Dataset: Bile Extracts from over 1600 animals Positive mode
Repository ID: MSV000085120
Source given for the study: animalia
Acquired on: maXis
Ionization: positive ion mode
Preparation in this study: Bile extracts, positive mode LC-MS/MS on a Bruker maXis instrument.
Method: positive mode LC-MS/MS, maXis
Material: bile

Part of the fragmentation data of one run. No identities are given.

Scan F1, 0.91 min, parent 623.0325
540.005,100;
623.033,90;
477.987,39;
558.017,34;
475.993,22;
455.987,21;
393.970,21;
415.973,17;
413.975,16;
331.952,12;
541.013,11;
351.961,8;
289.941,8;
457.981,6;
478.986,6;
353.955,6;
125.994,6;
245.939,5;
395.964,5;
287.948,5;
559.022,4;
204.975,4

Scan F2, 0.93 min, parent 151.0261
151.023,100;
133.016,88;
115.012,73;
118.940,33;
108.060,32;
135.046,30

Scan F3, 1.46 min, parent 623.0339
540.006,100;
623.032,89;
477.988,37;
558.018,37;
393.971,25;
475.994,22;
455.991,20;
415.971,14;
413.973,14;
541.008,12;
351.961,11;
331.953,10;
289.943,7;
457.981,6;
269.936,5;
478.986,5;
291.939,5;
125.994,5;
539.899,5;
353.954,5;
290.928,4;
329.954,4

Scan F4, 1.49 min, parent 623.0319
540.005,100;
623.031,90;
477.989,39;
558.018,34;
475.991,27;
455.986,23;
393.969,22;
413.978,17;
415.969,15;
541.008,13;
331.955,12;
351.961,10;
289.946,8;
457.982,7;
478.985,5;
373.968,5;
395.962,5;
353.957,5;
290.928,4;
559.022,4;
269.938,4;
333.943,4

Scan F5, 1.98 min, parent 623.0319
540.005,100;
623.033,91;
477.991,41;
558.018,36;
393.970,24;
475.994,24;
455.987,23;
413.975,15;
331.955,14;
415.971,14;
541.005,13;
351.960,8;
478.990,7;
457.977,7;
353.956,7;
289.945,6;
291.941,6;
373.966,6;
125.994,5;
559.018,5;
329.957,5;
269.937,5

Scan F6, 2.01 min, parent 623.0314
540.005,100;
623.031,84;
477.988,40;
558.015,34;
393.970,24;
475.995,23;
455.987,20;
413.977,17;
415.972,14;
541.007,14;
331.952,12;
289.942,8;
351.957,8;
457.983,6;
373.967,6;
125.995,6;
478.982,6;
353.954,5;
395.963,5;
290.926,5;
269.940,4;
349.969,4

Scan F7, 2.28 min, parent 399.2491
180.067,100;
152.073,85;
184.071,77;
212.095,31;
153.079,18;
98.987,15;
104.109,14;
138.059,13;
250.106,13;
223.074,12;
168.067,12;
125.001,10;
379.142,9;
158.096,8;
213.092,8;
181.065,8;
116.075,7;
180.006,7;
349.143,7;
380.138,7;
153.052,7;
222.055,7

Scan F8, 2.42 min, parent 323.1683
192.102,100;
164.108,91;
182.091,48;
132.077,40;
186.083,24;
140.082,11;
183.100,9;
137.042,9;
193.108,9;
273.119,8;
148.067,8;
136.089,8;
165.113,8;
150.060,7;
116.071,7;
190.049,7;
204.062,7;
153.071,6;
245.103,6;
273.087,6;
136.068,6;
201.108,6

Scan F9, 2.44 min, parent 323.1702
192.102,100;
164.109,76;
132.078,38;
182.095,35;
186.088,23;
193.106,14;
204.070,14;
165.112,13;
138.094,9;
200.069,9;
190.052,8;
136.088,7;
192.068,6;
231.094,6;
114.064,6;
140.082,6;
95.078,6;
105.075,6;
273.091,6;
203.082,6;
205.079,5;
217.115,5

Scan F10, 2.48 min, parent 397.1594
184.074,100;
152.072,84;
180.067,72;
212.094,47;
104.110,17;
198.074,15;
224.090,9;
199.079,9;
233.090,9;
153.075,9;
138.059,8;
98.986,7;
215.121,7;
164.075,7;
301.120,7;
181.065,7;
136.076,7;
229.109,7;
184.033,7;
185.070,7;
143.015,6;
125.001,6

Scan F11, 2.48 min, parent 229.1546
192.981,100;
193.986,37;
210.990,33;
184.081,31;
104.111,28;
193.966,22;
136.067,22;
227.017,21;
116.074,21;
184.031,21;
153.071,21;
164.078,21;
194.979,20;
187.916,20;
196.047,20;
95.081,19;
173.079,19;
146.928,18;
144.087,17

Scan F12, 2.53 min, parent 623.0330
540.005,100;
623.032,99;
558.013,36;
477.990,34;
393.969,25;
475.994,23;
455.985,21;
415.971,16;
413.973,14;
541.006,13;
331.955,9;
351.961,9;
289.943,6;
539.899,6;
457.979,6;
478.970,5;
373.960,5;
287.945,5;
333.948,4;
269.940,4;
291.935,4;
559.024,4

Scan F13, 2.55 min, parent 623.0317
540.006,100;
623.032,97;
477.989,40;
558.016,34;
475.994,28;
393.969,20;
455.987,20;
415.972,15;
413.977,15;
331.955,12;
541.007,11;
351.959,10;
289.944,7;
290.928,6;
457.984,6;
353.957,5;
478.988,5;
329.958,5;
125.994,5;
395.967,5;
333.948,4;
269.937,4

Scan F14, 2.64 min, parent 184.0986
124.080,100;
138.094,38;
110.064,36;
106.068,24;
96.077,19;
136.082,18;
120.086,13;
184.102,12;
123.068,10;
121.064,10;
166.078,10;
109.073,9;
107.076,8;
96.051,8;
110.040,7;
111.068,7;
97.048,7;
95.083,7;
105.069,7;
125.080,6;
126.096,6;
180.057,6

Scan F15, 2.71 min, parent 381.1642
152.072,100;
180.067,74;
138.054,31;
198.076,16;
153.077,12;
166.055,9;
181.069,7;
124.077,6;
273.091,6;
212.092,6;
184.074,5;
182.070,5;
310.107,5;
289.109,4;
120.041,4;
200.115,4;
258.083,4;
257.095,4;
379.150,4;
145.055,4;
166.085,4;
259.114,4

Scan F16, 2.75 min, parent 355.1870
194.082,100;
152.073,41;
212.095,16;
166.091,15;
195.088,12;
186.088,9;
224.127,4;
153.057,4;
153.078,4;
167.091,3;
140.084,3;
136.090,3;
166.059,2;
137.048,2;
184.076,2;
196.137,2;
168.077,2;
114.068,2

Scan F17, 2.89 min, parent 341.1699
180.067,100;
138.057,23;
152.076,18;
198.077,17;
186.113,13;
181.071,12;
126.093,12;
110.064,4;
186.087,4;
261.145,4;
200.099,3;
249.147,2;
164.070,2;
136.080,2;
242.117,2;
189.125,2;
154.119,2;
211.124,2;
187.106,2

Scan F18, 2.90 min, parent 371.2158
186.114,100;
126.094,54;
187.117,11;
127.095,5;
168.105,4;
166.081,2

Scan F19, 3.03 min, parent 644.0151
182.082,100;
164.072,44;
347.158,25;
212.092,11;
323.164,11;
165.076,10;
187.106,7;
317.148,7;
303.126,6;
136.077,6;
184.076,6;
325.152,6;
182.019,6;
166.055,6;
459.191,6;
322.150,6;
387.106,6;
244.123,5;
289.148,5;
321.119,5;
403.179,5;
642.183,5

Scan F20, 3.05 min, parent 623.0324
540.006,100;
623.034,98;
477.987,35;
558.019,35;
475.993,24;
393.971,21;
455.986,16;
415.972,14;
413.979,14;
331.955,14;
541.009,13;
351.965,9;
457.986,6;
289.945,6;
333.950,5;
329.954,5;
291.941,5;
478.985,5;
395.966,5;
373.964,5;
290.929,4;
391.968,4

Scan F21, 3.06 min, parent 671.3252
347.156,100;
345.144,81;
348.159,23;
182.083,20;
346.146,17;
204.065,14;
164.071,11;
349.152,6;
126.092,5;
184.073,4;
351.168,4;
348.114,4;
345.070,3;
346.205,3;
165.084,2;
165.063,2;
186.089,2;
347.067,2;
182.040,2;
279.097,2;
217.122,2;
301.114,2

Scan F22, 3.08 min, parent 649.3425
182.082,100;
164.073,49;
183.087,12;
165.074,7;
325.175,5;
136.078,4;
323.155,3;
347.162,3

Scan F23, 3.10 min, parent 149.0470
133.016,100;
115.008,44;
114.990,16;
134.018,12;
138.987,10;
135.012,10;
119.072,10;
104.989,8

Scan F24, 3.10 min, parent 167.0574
151.025,100;
167.057,59;
133.014,53;
149.048,17;
115.009,16;
152.030,15;
137.080,12;
135.006,10;
134.013,9;
136.054,8

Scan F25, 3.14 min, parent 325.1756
164.072,100;
136.077,69;
164.110,49;
192.102,42;
182.091,30;
132.078,24;
186.083,18;
153.076,12;
233.037,11;
138.090,9;
165.111,9;
137.082,9;
152.066,8;
165.072,8;
193.100,7;
126.094,7;
124.080,7;
273.134,6;
140.085,6;
95.090,6;
164.023,5;
120.081,5

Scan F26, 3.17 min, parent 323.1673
164.071,100;
192.103,58;
136.078,50;
164.107,46;
182.085,25;
153.042,17;
186.084,16;
132.079,12;
137.044,11;
233.131,11;
140.085,10;
305.153,9;
164.033,9;
321.149,8;
230.105,8;
138.090,8;
167.047,8;
216.140,8;
124.078,7;
137.077,7;
215.103,7;
174.096,7

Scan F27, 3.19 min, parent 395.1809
180.066,100;
152.071,77;
212.089,26;
138.060,16;
181.074,10;
150.054,9;
164.072,9;
224.093,8;
120.048,7;
194.081,7;
153.080,5;
198.114,5;
219.065,5;
283.148,4;
168.103,4;
104.117,4;
124.082,4;
201.124,4;
213.094,4;
214.091,4;
166.038,4;
203.086,4

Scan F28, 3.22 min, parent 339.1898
150.057,100;
289.154,71;
122.062,71;
244.135,57;
272.125,49;
164.072,42;
138.093,42;
168.105,32;
216.103,30;
230.116,30;
137.049,25;
194.082,24;
174.089,23;
216.135,22;
153.044,19;
152.073,18;
126.094,18;
290.144,18;
202.123,18;
136.078,17;
140.104,16;
175.099,15

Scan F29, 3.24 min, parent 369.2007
194.082,100;
152.073,47;
212.091,11;
195.085,10;
166.088,9;
153.077,4;
166.054,2;
138.052,2

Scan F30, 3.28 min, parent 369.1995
194.084,100;
152.072,52;
212.091,15;
195.085,13;
164.070,9;
166.051,8;
180.062,8;
153.082,7;
190.103,6;
193.137,5;
168.105,5;
166.086,5;
226.105,5;
147.078,5;
138.058,5;
324.151,4;
184.077,4;
140.066,4;
192.097,4;
236.131,3;
159.074,3;
129.099,3

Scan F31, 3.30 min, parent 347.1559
347.153,100;
204.064,86;
205.064,12;
148.075,8;
199.118,4;
328.090,4;
273.084,4;
329.146,4;
329.126,4;
206.045,4;
215.097,3;
258.086,3;
105.076,3;
274.125,3;
191.106,3;
289.077,3;
303.144,3;
207.056,3;
256.091,3;
203.045,3;
282.125,3;
345.208,3

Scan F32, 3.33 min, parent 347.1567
204.063,100;
347.153,92;
289.120,32;
229.097,16;
317.111,15;
226.087,13;
205.070,11;
299.104,10;
245.110,9;
272.086,8;
240.092,8;
148.075,7;
242.110,7;
201.104,7;
231.057,6;
241.095,6;
204.005,6;
137.053,6;
300.112,6;
257.094,6;
152.077,5;
244.090,5

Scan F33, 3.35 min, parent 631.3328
182.082,100;
164.074,73;
391.177,51;
289.151,38;
361.159,35;
184.073,31;
136.079,24;
290.134,21;
347.164,19;
166.087,17;
309.141,16;
164.035,16;
194.086,16;
212.100,15;
221.071,15;
155.086,14;
308.161,14;
206.038,13;
153.048,13;
363.144,13;
315.138,13;
307.172,12

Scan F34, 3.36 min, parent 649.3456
182.083,100;
164.073,67;
183.085,19;
325.180,17;
361.171,16;
289.153,15;
307.166,9;
347.165,9;
194.114,9;
165.076,9;
299.099,8;
403.139,8;
132.075,7;
411.133,7;
326.178,7;
289.126,7;
203.101,6;
321.169,6;
301.121,6;
184.066,6;
170.111,5;
122.060,5

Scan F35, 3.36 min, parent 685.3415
361.172,100;
359.156,35;
362.172,22;
347.157,14;
360.158,7;
182.085,7;
289.153,7;
164.073,6;
622.024,6;
212.091,5;
184.078,5;
191.063,4;
192.065,3;
363.166,3;
362.126,3;
361.061,3;
360.106,3;
182.056,3;
166.084,3;
104.102,3;
294.138,3;
267.131,2

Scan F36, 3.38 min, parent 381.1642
152.072,100;
166.087,57;
180.065,45;
154.087,32;
138.053,28;
194.084,28;
168.103,27;
166.054,16;
137.049,14;
136.078,13;
181.072,12;
126.092,11;
224.092,11;
256.076,10;
302.101,10;
173.104,10;
192.067,10;
124.076,9;
184.081,9;
167.089,9;
349.140,9;
119.088,9

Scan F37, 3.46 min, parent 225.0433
225.043,100;
207.033,10;
209.012,6;
191.002,5;
169.038,2;
208.033,2;
192.980,1;
210.012,1;
210.990,1;
110.075,1;
192.008,1;
196.977,1

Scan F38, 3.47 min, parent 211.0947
109.078,100;
124.075,99;
193.003,94;
95.068,77;
138.126,76;
166.127,66;
152.070,58;
192.971,58;
153.065,48;
96.070,45;
171.023,43;
194.974,40;
156.998,37;
109.051,37;
193.987,37;
194.084,36;
95.054,34;
151.067,33;
209.024,33;
153.098,30;
97.081,30;
165.147,28

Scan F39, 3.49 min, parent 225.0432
225.043,100;
207.032,9;
209.012,7;
191.002,5;
192.983,2;
208.032,2;
110.073,2;
169.032,2;
210.012,1;
192.002,1;
211.008,1;
214.987,1;
171.020,1

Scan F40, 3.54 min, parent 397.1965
152.073,100;
180.066,81;
170.118,56;
138.094,30;
212.092,23;
194.083,15;
110.099,14;
140.109,13;
153.077,12;
138.062,11;
181.066,11;
110.062,10;
166.051,8;
212.058,8;
220.123,7;
171.121,7;
192.065,6;
210.081,6;
137.050,6;
234.133,5;
220.105,5;
124.074,5

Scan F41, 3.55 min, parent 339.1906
164.073,100;
136.078,37;
182.080,14;
165.077,11;
137.083,6;
245.127,5;
182.053,3;
197.098,2;
250.149,2;
183.083,2;
153.057,2;
259.145,2;
140.071,2

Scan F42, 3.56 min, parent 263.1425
120.082,100;
151.078,54;
121.103,32;
131.085,23;
103.056,17;
149.094,17;
137.047,11;
226.044,11;
116.069,10;
105.074,8;
123.087,8;
168.076,7;
95.085,7;
174.091,6;
245.139,6;
119.088,6;
129.074,5;
147.054,5;
168.111,5;
116.046,5;
203.108,5;
175.100,5

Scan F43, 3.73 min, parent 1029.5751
496.271,100;
514.281,66;
478.261,46;
497.275,31;
460.250,21;
462.264,20;
515.284,19;
480.272,15;
479.264,14;
498.275,12;
335.236,10;
516.287,7;
1027.563,7;
353.247,6;
461.253,6;
463.268,5;
481.276,4;
336.238,3;
1029.573,3;
499.280,3;
337.249,3;
371.257,3

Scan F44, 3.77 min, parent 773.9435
462.265,100;
480.276,44;
463.269,30;
498.286,30;
337.251,15;
481.280,13;
516.298,11;
499.290,9;
464.267,8;
338.255,5;
482.277,4;
517.299,4;
500.289,3;
319.242,3

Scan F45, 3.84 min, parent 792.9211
462.265,100;
480.276,33;
463.270,30;
337.252,18;
498.286,15;
500.214,13;
464.268,9;
481.279,8;
554.244,7;
518.227,5;
338.255,5;
499.291,5;
516.297,4;
482.279,3;
501.213,3;
319.242,3;
126.026,2

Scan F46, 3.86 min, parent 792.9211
462.265,100;
480.275,35;
463.269,32;
337.251,19;
498.286,15;
500.214,13;
481.280,11;
464.267,9;
554.245,8;
518.225,6;
338.255,5;
499.292,5;
516.297,4;
319.242,4;
501.218,4;
482.279,3;
555.249,2;
465.266,2

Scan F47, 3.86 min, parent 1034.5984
462.265,100;
480.276,51;
498.286,32;
463.269,32;
481.279,16;
337.251,12;
516.296,12;
499.289,11;
464.267,10;
1031.594,8;
1032.598,5;
482.276,5;
517.299,4;
338.254,4;
500.287,3

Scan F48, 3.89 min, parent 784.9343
462.265,100;
480.275,42;
463.270,31;
538.279,22;
337.251,22;
498.288,18;
481.280,14;
464.267,10;
484.235,8;
539.282,7;
516.299,6;
520.268,5;
338.252,5;
499.286,5;
482.276,4;
319.242,4;
502.255,4;
485.240,4;
486.240,3;
227.144,2;
517.298,2;
465.272,2

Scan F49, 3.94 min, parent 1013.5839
462.265,100;
480.276,65;
463.269,30;
498.287,25;
481.279,19;
337.252,18;
464.275,16;
482.278,7;
516.294,7;
499.290,6;
338.257,5;
319.240,4;
465.275,3;
500.290,2

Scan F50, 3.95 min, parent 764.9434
462.265,100;
480.275,80;
463.269,30;
498.287,29;
481.279,24;
337.250,23;
464.269,13;
516.299,9;
499.290,9;
482.276,8;
338.254,6;
319.240,4;
500.282,3;
465.273,3;
517.306,3;
126.025,3;
352.157,2

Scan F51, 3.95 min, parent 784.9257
462.266,100;
480.277,77;
463.269,30;
481.280,26;
337.251,26;
498.286,22;
464.274,17;
538.277,16;
500.217,13;
482.278,8;
338.255,8;
319.243,6;
516.298,6;
499.291,6;
539.280,6;
520.263,5;
501.218,5;
518.227,4;
465.277,4;
126.026,4;
484.241,4;
227.145,3

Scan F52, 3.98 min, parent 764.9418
464.281,100;
480.276,56;
498.285,47;
462.267,41;
465.284,23;
481.280,19;
482.292,14;
463.270,13;
499.294,13;
337.252,11;
355.263,11;
309.256,7;
536.242,7;
466.289,6;
339.266,5;
208.063,4;
500.298,4;
338.260,4;
356.266,3;
520.271,3;
500.211,3;
373.274,3

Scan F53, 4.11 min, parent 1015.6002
464.280,100;
462.266,76;
480.275,38;
465.284,28;
463.269,24;
498.288,18;
482.291,16;
337.253,14;
481.279,12;
522.289,12;
466.281,10;
965.507,7;
516.294,7;
499.289,6;
523.286,5;
504.278,5;
483.291,4;
500.295,4;
966.520,3;
338.256,3;
208.067,3;
486.270,3

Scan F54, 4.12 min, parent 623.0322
540.006,100;
623.032,100;
477.989,40;
558.017,32;
475.992,25;
393.970,24;
455.986,23;
415.973,16;
541.009,16;
413.979,15;
331.954,13;
351.956,9;
353.954,7;
457.983,7;
287.949,6;
289.941,6;
478.988,5;
269.936,5;
395.968,5;
352.944,5;
309.947,4;
329.955,4

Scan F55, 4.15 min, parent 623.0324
540.007,100;
623.031,96;
477.989,39;
558.017,31;
475.995,22;
393.970,20;
455.987,19;
415.972,16;
541.009,12;
413.977,12;
331.952,12;
351.959,10;
289.944,8;
457.983,7;
353.956,6;
478.980,5;
291.942,5;
559.016,5;
329.954,5;
287.944,4;
373.960,4;
269.938,4

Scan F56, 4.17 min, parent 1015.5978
464.281,100;
462.265,42;
465.284,35;
480.273,21;
482.291,19;
522.284,14;
463.271,13;
500.304,12;
498.287,11;
466.281,9;
523.287,8;
337.251,6;
504.274,6;
483.300,6;
965.515,6;
481.276,5;
516.299,5;
486.263,4;
524.286,4;
501.306,3;
339.266,3;
499.297,2

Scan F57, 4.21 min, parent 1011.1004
464.281,100;
500.303,85;
522.284,72;
482.292,49;
465.286,31;
501.304,23;
523.287,21;
483.295,13;
480.275,11;
498.285,11;
999.605,11;
462.266,11;
466.285,9;
1000.601,7;
516.294,7;
502.304,6;
524.288,6;
504.276,5;
484.292,4;
1001.587,4;
481.280,3;
463.267,2

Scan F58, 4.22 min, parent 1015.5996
464.281,100;
465.284,39;
462.266,37;
482.291,21;
500.302,18;
480.275,18;
522.286,17;
523.285,11;
466.280,9;
463.269,9;
498.289,8;
483.291,7;
501.302,6;
504.272,5;
339.270,5;
516.300,4;
481.270,4;
524.290,4;
337.252,4;
484.294,4;
965.514,3;
505.274,3

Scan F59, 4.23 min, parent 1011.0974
464.281,100;
500.302,76;
522.285,73;
482.291,51;
465.285,29;
501.306,24;
523.288,20;
483.297,15;
999.603,14;
462.267,10;
480.277,10;
466.282,10;
1000.609,9;
498.283,8;
524.289,8;
502.301,7;
484.292,6;
504.276,5;
1001.617,5;
516.301,4;
463.268,3;
505.275,2

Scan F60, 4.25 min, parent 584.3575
184.075,100;
104.110,22;
412.208,13;
185.078,8;
534.321,6;
125.002,4;
566.340,4;
258.109,4;
584.355,4;
413.210,2;
516.301,2;
535.321,2

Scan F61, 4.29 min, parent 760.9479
464.280,100;
522.284,60;
465.284,33;
504.271,22;
482.290,17;
523.286,16;
500.306,13;
486.262,12;
466.281,9;
505.268,8;
524.286,7;
501.308,6;
339.266,5;
483.297,5;
462.268,4;
397.268,4;
487.266,3;
480.279,3;
506.272,3;
398.269,2;
126.026,2;
148.004,2

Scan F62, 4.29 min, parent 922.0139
922.014,100;
464.279,50;
465.285,14;
789.987,5;
466.289,5;
500.310,5;
391.176,4;
359.156,4;
482.293,3;
339.273,3;
291.231,2;
299.210,2;
483.301,2;
465.202,2;
407.221,2;
382.213,2;
184.077,2;
467.281,2;
677.982,2;
238.114,2;
325.152,1;
391.107,1

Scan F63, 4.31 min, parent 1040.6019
464.281,100;
465.284,30;
482.292,11;
500.305,10;
466.281,8;
339.266,6;
483.300,5;
501.304,3;
965.514,3;
966.520,2
